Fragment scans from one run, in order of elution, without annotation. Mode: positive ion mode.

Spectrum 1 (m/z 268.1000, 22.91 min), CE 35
tall (>50%): 135.960
short (<10%): 250.100

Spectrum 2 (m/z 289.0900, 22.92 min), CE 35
tall (>50%): 189.014
medium (10-50%): 270.967 280.078
short (<10%): 253.120 171.009 252.266 182.924 229.224 224.898 214.053 257.232 272.212 258.041 114.943

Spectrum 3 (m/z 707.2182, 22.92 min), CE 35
tall (>50%): 365.286
medium (10-50%): 608.783 695.672 669.486 689.094 527.257 577.604 678.467
short (<10%): 652.464 575.417 587.381 684.482 526.361 599.508

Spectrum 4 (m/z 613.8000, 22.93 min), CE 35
tall (>50%): 599.150 596.356 577.194 604.472
medium (10-50%): 490.275 592.735 488.520 480.859 307.186 525.182 452.511 517.165 559.872 449.040

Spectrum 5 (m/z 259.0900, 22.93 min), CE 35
tall (>50%): 127.021
medium (10-50%): 240.998 249.827
short (<10%): 223.261 237.972 242.149 184.985 113.024 175.226 213.142 133.151 231.100 188.027

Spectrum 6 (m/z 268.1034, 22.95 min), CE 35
tall (>50%): 135.956
short (<10%): 250.044

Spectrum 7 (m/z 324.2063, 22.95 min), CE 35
tall (>50%): 268.251
short (<10%): 306.018

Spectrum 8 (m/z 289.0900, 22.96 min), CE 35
tall (>50%): 189.064 271.010
short (<10%): 171.008 272.114 225.097 280.146 278.910 258.918 270.273 214.268 141.099 162.906

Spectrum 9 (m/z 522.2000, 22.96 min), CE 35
tall (>50%): 504.060
medium (10-50%): 505.007 486.561 512.557 324.758 454.530 456.528 487.223 485.320 289.066 487.861
short (<10%): 513.186 477.754 493.853

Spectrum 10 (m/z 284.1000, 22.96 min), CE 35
tall (>50%): 151.978
medium (10-50%): 265.170 266.190 267.161 249.157 252.793
short (<10%): 247.153 162.802 242.999

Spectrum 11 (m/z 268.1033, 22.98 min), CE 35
tall (>50%): 135.956
short (<10%): 250.092

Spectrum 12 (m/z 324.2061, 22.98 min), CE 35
tall (>50%): 268.165
short (<10%): 212.123 306.122

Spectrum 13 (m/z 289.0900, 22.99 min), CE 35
tall (>50%): 188.962
medium (10-50%): 271.027 171.148
short (<10%): 280.082 241.089 273.047 270.139 162.810 253.241

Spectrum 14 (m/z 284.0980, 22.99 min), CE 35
tall (>50%): 152.063
medium (10-50%): 266.192 265.210 249.002 267.020 252.896
short (<10%): 216.130 128.949 225.120

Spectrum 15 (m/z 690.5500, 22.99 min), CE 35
tall (>50%): 641.153 630.463 347.193 510.445 396.166
medium (10-50%): 631.153 654.233 365.087 414.443 617.546

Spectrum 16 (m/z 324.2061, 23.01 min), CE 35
tall (>50%): 268.145
short (<10%): 212.155 306.124

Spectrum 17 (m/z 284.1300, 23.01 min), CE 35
tall (>50%): 152.026 266.257
medium (10-50%): 249.091 267.080 265.315
short (<10%): 252.817 162.919 239.165 243.233 134.928

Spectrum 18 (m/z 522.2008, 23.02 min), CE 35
tall (>50%): 325.085
medium (10-50%): 504.841 503.289 487.005 375.141 214.115
short (<10%): 318.782

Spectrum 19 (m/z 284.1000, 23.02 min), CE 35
tall (>50%): 151.937
medium (10-50%): 265.167 266.172 249.149 267.027
short (<10%): 253.042 162.857 136.163 202.255 135.053

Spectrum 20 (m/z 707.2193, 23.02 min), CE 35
tall (>50%): 671.091 365.206
medium (10-50%): 587.862 471.201 560.851 649.278

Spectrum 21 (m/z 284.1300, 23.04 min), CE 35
tall (>50%): 151.944
medium (10-50%): 266.182 249.165 266.941 265.153 252.795
short (<10%): 162.924 247.164 223.014 258.991

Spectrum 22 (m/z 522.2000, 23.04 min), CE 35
tall (>50%): 486.679
medium (10-50%): 504.449 324.985 509.740 342.811 378.403 505.177
short (<10%): 332.182 360.231 430.172 502.513 344.049 402.428 259.018

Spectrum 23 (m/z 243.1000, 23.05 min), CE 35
tall (>50%): 224.996 126.996
medium (10-50%): 198.175 207.013
short (<10%): 202.191 215.166 182.826 192.203 151.049 226.101 196.965 165.100 176.993

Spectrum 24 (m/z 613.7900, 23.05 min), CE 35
tall (>50%): 576.787 521.963 432.946 297.064
medium (10-50%): 553.243 557.764 481.775 523.833 407.087 451.453 453.178 289.090 595.963 434.225

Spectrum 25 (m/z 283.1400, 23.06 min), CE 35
tall (>50%): 265.111
short (<10%): 248.187

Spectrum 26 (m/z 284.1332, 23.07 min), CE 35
tall (>50%): 152.016 249.122
medium (10-50%): 267.209 163.020 252.835
short (<10%): 265.305 247.094

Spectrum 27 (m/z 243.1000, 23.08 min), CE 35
tall (>50%): 127.044 224.991
medium (10-50%): 201.987
short (<10%): 215.136 234.814 222.913 156.894 199.045 225.964 138.944 197.108 117.132 173.110 121.138

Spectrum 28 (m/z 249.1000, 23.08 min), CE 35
tall (>50%): 231.089
medium (10-50%): 148.989 172.983 130.880
short (<10%): 192.936 203.029 159.143 132.910 208.126

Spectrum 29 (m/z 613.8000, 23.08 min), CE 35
tall (>50%): 563.986 546.439
medium (10-50%): 433.359 492.124 451.308 569.503 577.936 289.178 587.093 565.052 549.561 523.867 576.870 554.324

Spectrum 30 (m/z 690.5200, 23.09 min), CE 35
tall (>50%): 528.369 529.313 527.367 642.128
medium (10-50%): 348.203 460.393 510.589 452.032 346.971 574.626 364.967 424.519 511.353 654.008

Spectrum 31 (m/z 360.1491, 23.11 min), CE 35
tall (>50%): 325.043
medium (10-50%): 342.168 324.390
short (<10%): 343.002 162.851 289.077

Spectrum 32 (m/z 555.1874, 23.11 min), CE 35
tall (>50%): 492.165
medium (10-50%): 537.113 409.287 444.004 458.886 482.882 537.796
short (<10%): 518.696

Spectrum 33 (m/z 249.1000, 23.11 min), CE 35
tall (>50%): 231.002
medium (10-50%): 149.033 172.865 130.933
short (<10%): 114.896 220.806

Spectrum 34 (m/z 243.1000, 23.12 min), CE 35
tall (>50%): 225.113 126.949
medium (10-50%): 201.945 183.101 214.963 196.926 201.239 80.937 219.745
short (<10%): 228.746 116.849 86.106 178.865 98.956

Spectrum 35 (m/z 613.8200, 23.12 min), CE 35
tall (>50%): 433.504 574.667
medium (10-50%): 391.900

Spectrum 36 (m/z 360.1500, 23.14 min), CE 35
tall (>50%): 325.079
medium (10-50%): 324.265 342.771
short (<10%): 319.014 342.096 170.216 162.964 288.906 271.292

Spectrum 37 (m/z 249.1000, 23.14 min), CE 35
tall (>50%): 231.103 148.963
medium (10-50%): 173.056 130.944
short (<10%): 174.800 203.003 220.861 100.963 116.908

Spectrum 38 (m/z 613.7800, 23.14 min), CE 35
tall (>50%): 500.341 601.653 596.299 608.772
medium (10-50%): 575.194 308.273 527.843 266.168

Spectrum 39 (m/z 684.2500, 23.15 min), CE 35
tall (>50%): 593.766
medium (10-50%): 587.425

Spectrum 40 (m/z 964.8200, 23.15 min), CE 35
tall (>50%): 832.289 905.414 713.464
medium (10-50%): 477.332 682.605 889.215 866.601 823.884 802.699

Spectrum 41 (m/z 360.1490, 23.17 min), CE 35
tall (>50%): 325.067
medium (10-50%): 341.972 342.866 350.875
short (<10%): 288.922 312.909 314.169

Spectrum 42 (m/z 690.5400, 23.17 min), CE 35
tall (>50%): 528.329 650.945
medium (10-50%): 348.128 366.110 654.350 529.044 571.337 672.483 630.361 347.102 365.241 509.317 510.559 569.934

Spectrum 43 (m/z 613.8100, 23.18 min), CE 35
tall (>50%): 582.903 600.995 517.926
medium (10-50%): 541.999 577.376 516.177 539.924 465.120 506.112
short (<10%): 378.898

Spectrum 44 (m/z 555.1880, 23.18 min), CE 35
tall (>50%): 510.903 448.437
medium (10-50%): 409.195

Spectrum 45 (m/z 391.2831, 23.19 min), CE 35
tall (>50%): 148.831 279.900 367.261
medium (10-50%): 347.424 168.002 343.962 346.114 348.185
short (<10%): 356.969 215.800

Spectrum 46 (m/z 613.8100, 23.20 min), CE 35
tall (>50%): 377.288 521.546 597.040 519.513
medium (10-50%): 579.219 585.629 413.493 385.048 433.393 416.145 497.202 355.426 414.895 407.146

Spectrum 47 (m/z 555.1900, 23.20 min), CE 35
tall (>50%): 542.378 537.320 302.267
medium (10-50%): 517.149 518.285 509.008 409.081 466.806 407.434 509.806 545.567

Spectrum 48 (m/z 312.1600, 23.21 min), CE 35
tall (>50%): 180.100
medium (10-50%): 249.094
short (<10%): 294.335 201.210 276.734 289.239 222.095 270.829

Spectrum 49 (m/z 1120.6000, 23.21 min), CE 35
tall (>50%): 590.433

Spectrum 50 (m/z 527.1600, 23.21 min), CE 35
tall (>50%): 365.184
medium (10-50%): 347.164 509.149
short (<10%): 381.246 481.684 491.341 467.679 362.985 443.353 185.024 473.863 468.888 363.975 382.948

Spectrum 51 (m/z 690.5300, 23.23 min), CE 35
tall (>50%): 528.351
medium (10-50%): 527.219 579.951 681.487 563.616 349.404 347.011 653.957 366.311 629.970 410.369
short (<10%): 557.611 574.552 590.234

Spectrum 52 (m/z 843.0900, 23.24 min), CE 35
tall (>50%): 364.304 464.184
medium (10-50%): 635.305 237.838

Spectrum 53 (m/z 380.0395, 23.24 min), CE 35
tall (>50%): 361.945 289.972
medium (10-50%): 289.336 260.093
short (<10%): 272.053 371.251 334.139 314.132 343.202 329.916 338.879 350.350 357.990 320.668

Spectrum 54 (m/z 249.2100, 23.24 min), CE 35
tall (>50%): 231.037 172.870 148.902
medium (10-50%): 131.002 114.906
short (<10%): 202.950 174.963 116.939 221.252 132.909 193.077 203.941 158.913

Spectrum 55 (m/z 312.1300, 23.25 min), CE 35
tall (>50%): 180.136
medium (10-50%): 249.122
short (<10%): 294.121 215.257 270.978 303.138 284.125 292.263 237.927

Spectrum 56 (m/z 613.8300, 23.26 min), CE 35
tall (>50%): 596.145 597.184 433.055 572.922
medium (10-50%): 470.049 595.104 577.267 569.442 409.477 313.210 549.139 576.226
short (<10%): 481.074 476.216

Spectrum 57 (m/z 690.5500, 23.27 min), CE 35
tall (>50%): 528.073 673.168 488.957
medium (10-50%): 527.288 419.121 559.739 510.560 631.194

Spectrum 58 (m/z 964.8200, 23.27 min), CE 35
tall (>50%): 867.268 679.869 759.693
medium (10-50%): 786.267 851.539

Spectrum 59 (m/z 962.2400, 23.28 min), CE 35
tall (>50%): 578.623 946.714
medium (10-50%): 427.988

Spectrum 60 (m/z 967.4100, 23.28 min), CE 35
tall (>50%): 490.754 949.188
medium (10-50%): 671.653 936.722 853.710 761.207

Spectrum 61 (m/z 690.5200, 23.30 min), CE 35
tall (>50%): 390.320 528.325
medium (10-50%): 654.635 681.581 630.129 438.812

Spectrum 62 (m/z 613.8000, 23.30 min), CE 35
tall (>50%): 596.237 579.389
medium (10-50%): 581.326 583.403 599.541 434.265 431.821 505.977 601.508 520.916 516.037 577.961 366.228 559.407

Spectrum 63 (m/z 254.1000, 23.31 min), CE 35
tall (>50%): 164.037 236.071 172.088 162.113 218.095 188.135
medium (10-50%): 206.152 200.192 145.966 176.053 174.103 189.956 137.946 148.158

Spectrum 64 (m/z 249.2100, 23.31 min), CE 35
tall (>50%): 230.952 173.026 149.073
medium (10-50%): 130.966 116.960
short (<10%): 213.188 92.864 135.137 232.067 97.049 189.082 208.167 133.125

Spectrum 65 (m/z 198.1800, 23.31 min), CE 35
tall (>50%): 179.971
medium (10-50%): 96.944 180.958
short (<10%): 78.988 160.809 94.976 110.866 163.056 170.123 166.045 139.034 154.169 107.093 81.017

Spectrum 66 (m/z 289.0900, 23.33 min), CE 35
tall (>50%): 188.976
medium (10-50%): 271.110
short (<10%): 227.142 170.972 280.008 190.085 156.950 259.266

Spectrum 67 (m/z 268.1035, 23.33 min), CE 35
tall (>50%): 135.954
short (<10%): 152.093

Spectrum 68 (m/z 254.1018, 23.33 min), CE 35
tall (>50%): 164.084 188.097 161.979
medium (10-50%): 218.056 172.113 236.186 200.088 176.017 206.036 145.915 174.056 160.027 190.138 194.246

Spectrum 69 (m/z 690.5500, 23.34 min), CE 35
tall (>50%): 528.481 509.312 527.595
medium (10-50%): 365.158 509.957 592.076 645.156 518.899 565.411 672.563 289.196 654.549
short (<10%): 676.127 294.008

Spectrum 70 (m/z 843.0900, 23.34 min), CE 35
tall (>50%): 789.945 807.038 824.207 788.550
medium (10-50%): 825.288 455.316

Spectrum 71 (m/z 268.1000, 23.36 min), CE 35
tall (>50%): 136.041
short (<10%): 250.149 151.977

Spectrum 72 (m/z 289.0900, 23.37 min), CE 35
tall (>50%): 189.001
medium (10-50%): 271.069 279.997
short (<10%): 171.095 272.217 240.748 198.918 127.089 253.103

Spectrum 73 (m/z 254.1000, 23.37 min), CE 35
tall (>50%): 164.065 218.097 236.042 172.106 200.124
medium (10-50%): 176.129 187.991 190.076 162.025 206.171 145.914 150.134 237.123 134.021

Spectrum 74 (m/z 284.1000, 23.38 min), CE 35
tall (>50%): 151.985
medium (10-50%): 266.216 249.157 265.224 267.065
short (<10%): 134.998 252.920

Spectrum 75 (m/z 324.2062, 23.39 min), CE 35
tall (>50%): 268.156
short (<10%): 212.129

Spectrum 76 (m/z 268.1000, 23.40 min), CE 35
tall (>50%): 135.964

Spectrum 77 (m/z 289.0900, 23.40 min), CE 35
tall (>50%): 189.089
medium (10-50%): 271.012
short (<10%): 248.022 272.277 171.109 279.947 226.925 253.277 243.297 144.881 194.976

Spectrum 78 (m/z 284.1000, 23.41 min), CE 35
tall (>50%): 151.971
medium (10-50%): 248.939 266.261 267.027
short (<10%): 265.173 247.062 167.018 252.813 214.240 168.161 169.050 191.045 149.102 260.918

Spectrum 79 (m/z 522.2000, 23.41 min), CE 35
tall (>50%): 504.096 512.928 486.705
medium (10-50%): 484.004 467.523 511.685 377.318 499.144 477.389 324.852 494.877 343.078 359.856 474.243

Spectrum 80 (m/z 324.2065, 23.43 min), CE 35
tall (>50%): 268.164

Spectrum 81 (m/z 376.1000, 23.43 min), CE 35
tall (>50%): 136.030
medium (10-50%): 356.873 240.994 357.962
short (<10%): 330.186 213.850 146.878 118.977 268.186 130.077 250.158 286.127 248.167

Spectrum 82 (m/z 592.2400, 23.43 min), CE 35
tall (>50%): 573.388
medium (10-50%): 574.513 204.956 366.707 572.173 564.226 518.816 537.500 549.139 412.805 187.034 316.355
short (<10%): 502.125 460.293

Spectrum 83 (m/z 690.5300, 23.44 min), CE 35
tall (>50%): 672.392 365.363
medium (10-50%): 424.347 528.146 604.624 299.224 544.222 366.209 652.043 510.172 346.255
short (<10%): 407.437

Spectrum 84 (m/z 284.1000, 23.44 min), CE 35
tall (>50%): 152.021
medium (10-50%): 249.173
short (<10%): 252.868 163.084 219.889 243.077 238.943 206.022

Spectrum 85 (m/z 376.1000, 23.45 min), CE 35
tall (>50%): 136.017
short (<10%): 367.297 362.207 358.113 268.108 213.986 241.021 204.961 370.189

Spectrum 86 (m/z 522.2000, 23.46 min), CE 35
tall (>50%): 486.842 504.080
medium (10-50%): 290.206 438.145 269.251 271.090 325.344 501.682 432.330

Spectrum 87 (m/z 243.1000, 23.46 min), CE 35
tall (>50%): 224.978 127.039
medium (10-50%): 201.972 222.035 200.997 197.017 207.099 199.043 183.003
short (<10%): 99.066 172.086 212.899 116.939 80.931

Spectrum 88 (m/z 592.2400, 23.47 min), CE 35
tall (>50%): 574.987
medium (10-50%): 579.676 550.422 528.835 331.220 454.474 205.125 549.814 559.391 500.128 460.517 427.311
short (<10%): 349.150

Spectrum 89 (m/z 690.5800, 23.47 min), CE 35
tall (>50%): 528.618 537.428
medium (10-50%): 349.108 672.549 492.692 277.259 653.844 347.163 348.360 366.134

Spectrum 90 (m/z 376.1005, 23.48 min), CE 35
tall (>50%): 135.876
medium (10-50%): 358.090 214.246
short (<10%): 240.956 363.870 366.933 331.877 330.106

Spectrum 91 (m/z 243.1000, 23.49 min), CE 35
tall (>50%): 225.111 126.945
medium (10-50%): 202.005 196.996
short (<10%): 98.877 117.024 198.884 207.057 214.851 140.945 185.037 208.131 164.872 178.973

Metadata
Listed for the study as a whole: food metagenome, blank sample
Acquired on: LTQ-FT (Thermo Fisher Scientific)
Run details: organism: food metagenome; food: Bread
Title: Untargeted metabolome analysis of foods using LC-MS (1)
